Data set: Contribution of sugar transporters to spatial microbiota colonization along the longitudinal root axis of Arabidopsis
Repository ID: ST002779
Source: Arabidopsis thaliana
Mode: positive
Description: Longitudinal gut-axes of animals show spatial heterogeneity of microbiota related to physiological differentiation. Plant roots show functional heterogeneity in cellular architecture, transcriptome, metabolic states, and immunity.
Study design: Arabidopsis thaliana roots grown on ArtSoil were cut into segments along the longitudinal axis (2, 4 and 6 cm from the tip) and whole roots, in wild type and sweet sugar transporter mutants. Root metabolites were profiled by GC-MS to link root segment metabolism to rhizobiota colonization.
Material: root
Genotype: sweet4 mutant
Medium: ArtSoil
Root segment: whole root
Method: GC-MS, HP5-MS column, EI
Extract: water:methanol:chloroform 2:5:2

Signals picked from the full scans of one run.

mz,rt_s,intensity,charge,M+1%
87.1,571,3.2e4,1,9
113.1,571,2.6e4,-,-
201.2,571,2.5e4,1,14
85.1,571,2.5e4,-,-
84.1,571,2.5e4,-,-
114.1,571,2.4e4,-,-
95.1,571,1.7e4,-,-
110.1,571,1.6e4,-,-
96.1,571,1.6e4,-,-
149.1,576,2.6e4,1,13
193.0,576,2.5e4,1,18
119.0,576,1.6e4,1,12
73.1,576,1.4e5,1,9
204.1,576,3.2e5,1,19
218.1,576,1.9e5,1,20
100.0,576,4.0e4,-,-
188.1,576,3.2e4,-,-
278.1,576,2.1e4,1,27
133.0,576,1.4e4,-,-
116.0,576,1.4e4,-,-
156.1,579,4.9e4,1,15
141.1,583,1.4e4,1,16
117.1,586,2.8e4,1,14
117.1,589,2.7e5,1,12
73.1,589,2.3e5,1,9
143.1,589,6.7e4,-,-
116.1,589,4.3e4,-,-
149.0,589,3.8e4,1,13
221.1,589,1.6e4,1,23
306.1,589,1.3e5,1,31
234.1,589,7.3e4,1,25
233.1,589,6.1e4,-,-
133.0,589,2.3e4,-,-
245.1,589,2.1e4,1,20
203.1,589,1.9e4,1,21
144.1,589,1.5e4,-,-
145.1,589,2.0e4,-,-
201.1,590,2.8e4,1,17
218.1,594,1.3e5,-,-
73.1,594,1.3e5,1,10
117.1,594,7.1e4,1,12
291.2,594,4.9e4,-,-
101.1,594,3.4e4,-,-
129.0,594,1.6e4,-,-
100.0,594,1.6e4,-,-
131.0,594,1.5e4,-,-
219.1,594,1.2e5,1,25
292.1,594,3.0e4,-,-
128.1,594,1.9e4,-,-
71.1,594,1.9e4,-,-
85.1,594,1.5e4,-,-
221.1,600,7.2e4,1,22
73.1,600,6.0e4,-,-
281.0,600,2.4e4,1,30
355.1,600,1.4e4,1,36
267.0,600,1.4e4,1,29
201.1,602,3.1e4,1,18
160.1,613,3.5e4,1,11
130.0,613,1.6e4,-,-
218.1,623,2.6e4,1,19
243.1,628,2.2e4,1,23
117.0,629,1.9e4,1,14
155.1,646,3.7e4,1,15
281.0,653,2.9e4,1,29
73.1,655,1.8e5,1,9
233.1,655,7.2e4,1,21
245.0,655,3.8e4,1,23
189.1,655,3.2e4,-,-
190.1,655,2.5e4,-,-
133.0,655,2.5e4,-,-
149.1,655,2.2e4,-,-
191.1,655,2.1e4,1,24
175.0,655,1.8e4,1,18
335.1,656,1.5e4,1,32
174.1,661,1.6e4,1,21
73.1,662,5.5e4,-,-
117.1,662,3.1e4,1,16
116.0,662,1.9e4,-,-
159.1,667,1.5e5,1,16
73.1,667,1.0e5,1,10
83.1,667,9.1e4,1,9
155.1,667,8.2e4,1,12
97.1,667,7.9e4,1,9
75.0,667,6.8e4,1,9
216.1,667,5.4e4,-,-
143.0,667,4.8e4,1,14
245.1,667,4.7e4,1,22
215.1,667,4.7e4,-,-
69.0,667,4.1e4,-,-
117.0,667,3.2e4,1,13
139.1,667,3.1e4,1,11
125.1,667,2.2e4,-,-
111.1,667,2.1e4,1,14
231.1,667,2.0e4,1,18
213.1,667,2.0e4,-,-
127.1,667,1.9e4,1,16
129.0,667,1.6e4,-,-
217.1,667,1.5e4,1,22
176.1,674,1.6e4,1,16
217.1,674,2.4e4,-,-
232.1,675,3.0e5,1,21
218.1,675,5.7e4,1,21
100.0,675,4.9e4,1,13
202.1,675,2.7e4,1,19
117.0,675,1.5e4,1,15
73.1,675,1.8e5,1,11
188.1,675,2.5e4,1,24
133.0,675,1.4e4,-,-
156.1,676,5.4e5,1,14
258.1,676,5.7e4,1,23
230.1,676,4.4e4,1,21
84.0,677,3.2e4,-,-
174.1,680,2.7e5,1,18
304.2,680,8.4e4,1,31
73.1,680,7.9e4,-,-
86.0,680,2.0e4,-,-
216.1,680,1.4e4,1,26
173.1,683,5.7e4,1,20
97.1,683,4.6e4,1,10
155.1,683,4.3e4,-,-
117.0,683,2.9e4,1,14
229.1,683,2.1e4,1,21
159.1,683,1.9e4,1,16
245.1,683,1.9e4,1,22
83.1,683,1.9e4,-,-
157.1,683,1.8e4,1,15
231.1,683,1.8e4,1,19
213.1,683,1.5e4,1,23
314.1,684,2.0e4,1,29
263.2,688,7.6e4,1,24
239.0,691,2.1e4,1,23
221.1,697,4.2e4,1,24
217.1,701,2.2e4,1,23
383.2,707,2.4e4,1,28
363.1,707,2.1e4,1,22
148.1,708,2.2e5,1,16
174.1,708,9.3e4,1,15
133.1,708,1.8e4,-,-
159.1,715,1.5e4,1,16
117.0,716,1.8e4,-,-
205.1,716,1.5e4,1,23
306.1,716,1.6e4,1,31
342.2,722,4.3e4,1,32
239.0,722,3.2e4,1,21
246.1,731,2.0e5,1,21
73.1,731,8.0e4,1,12
128.1,731,4.3e4,-,-
156.1,731,3.3e4,1,18
230.1,731,2.1e4,1,23
84.0,731,1.5e4,-,-
348.2,731,1.4e4,1,33
96.1,736,3.6e4,-,-
61.0,736,2.7e4,-,-
218.1,736,1.6e4,1,20
138.1,737,1.5e4,1,13
174.1,741,1.7e4,1,22
73.1,760,8.4e4,-,-
116.1,760,4.5e4,-,-
231.1,760,4.2e4,1,24
132.1,760,2.6e4,-,-
141.1,760,2.5e4,1,17
188.1,760,2.2e4,-,-
117.1,760,1.8e4,-,-
103.0,769,2.0e4,-,-
217.1,769,1.8e4,1,24
156.1,771,2.5e4,-,-
173.1,772,3.6e4,1,15
155.1,772,2.1e4,-,-
268.1,774,1.9e4,1,27
277.2,775,2.5e4,1,24
160.0,778,1.4e4,-,-
97.1,778,1.9e4,-,-
100.1,781,4.2e4,-,-
73.1,782,7.9e4,1,11
204.1,782,7.7e4,1,20
217.1,782,6.9e4,1,19
191.0,782,1.5e4,1,22
333.2,782,1.7e4,1,32
221.1,784,1.8e4,1,25
73.1,795,1.7e5,1,11
203.1,795,2.4e4,-,-
133.0,795,2.0e4,-,-
227.1,795,1.7e4,-,-
217.1,795,2.1e5,1,25
205.1,795,1.1e5,1,21
319.2,795,9.1e4,1,29
103.0,795,8.2e4,1,12
129.0,795,6.1e4,-,-
307.2,795,5.8e4,1,30
189.1,795,4.1e4,1,24
204.1,795,3.9e4,-,-
117.0,795,3.6e4,-,-
191.1,795,2.0e4,1,18
277.1,795,1.7e4,-,-
243.1,795,1.5e4,1,28
332.1,795,1.5e4,1,36
127.0,796,2.4e4,-,-
130.0,796,2.2e4,-,-
128.0,796,7.8e4,-,-
102.0,796,1.6e4,-,-
